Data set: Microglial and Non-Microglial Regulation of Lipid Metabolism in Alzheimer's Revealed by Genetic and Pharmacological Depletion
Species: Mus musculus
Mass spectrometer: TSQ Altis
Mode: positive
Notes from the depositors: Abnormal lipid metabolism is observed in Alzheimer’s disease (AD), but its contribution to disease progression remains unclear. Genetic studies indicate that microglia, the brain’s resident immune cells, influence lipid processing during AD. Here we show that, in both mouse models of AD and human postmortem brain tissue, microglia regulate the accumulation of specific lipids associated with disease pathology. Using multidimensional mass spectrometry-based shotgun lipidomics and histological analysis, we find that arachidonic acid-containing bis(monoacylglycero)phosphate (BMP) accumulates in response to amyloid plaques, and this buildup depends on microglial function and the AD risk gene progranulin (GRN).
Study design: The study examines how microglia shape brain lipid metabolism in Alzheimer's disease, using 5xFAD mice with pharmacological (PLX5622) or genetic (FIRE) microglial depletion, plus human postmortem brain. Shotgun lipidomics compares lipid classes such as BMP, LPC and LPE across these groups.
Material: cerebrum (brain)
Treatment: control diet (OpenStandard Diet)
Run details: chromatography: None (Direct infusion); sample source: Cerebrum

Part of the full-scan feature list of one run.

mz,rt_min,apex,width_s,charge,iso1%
547.0,0.35,3.6e4,5,-,-
264.1,0.35,2.9e4,4,-,-
268.0,0.35,2.0e4,5,-,-
368.2,0.35,1.7e4,5,-,-
519.0,0.36,3.6e4,4,-,-
513.2,0.36,2.2e4,5,-,-
484.0,0.36,1.6e4,5,-,-
358.6,0.36,1.3e4,7,-,-
400.0,0.38,8.0e4,4,-,-
577.3,0.38,3.9e4,10,-,-
529.3,0.38,3.4e4,3,-,-
438.2,0.38,2.2e4,6,-,-
216.1,0.38,1.6e4,8,-,-
493.4,0.38,1.1e4,6,-,-
378.4,0.39,1.8e4,5,-,-
513.8,0.39,1.1e4,5,-,-
197.0,0.41,3.4e5,4,-,-
457.1,0.41,4.3e4,4,-,-
460.4,0.41,1.8e4,5,-,-
440.4,0.42,2.5e4,5,1,26
461.7,0.42,1.8e4,4,-,-
446.5,0.42,1.1e4,10,-,-
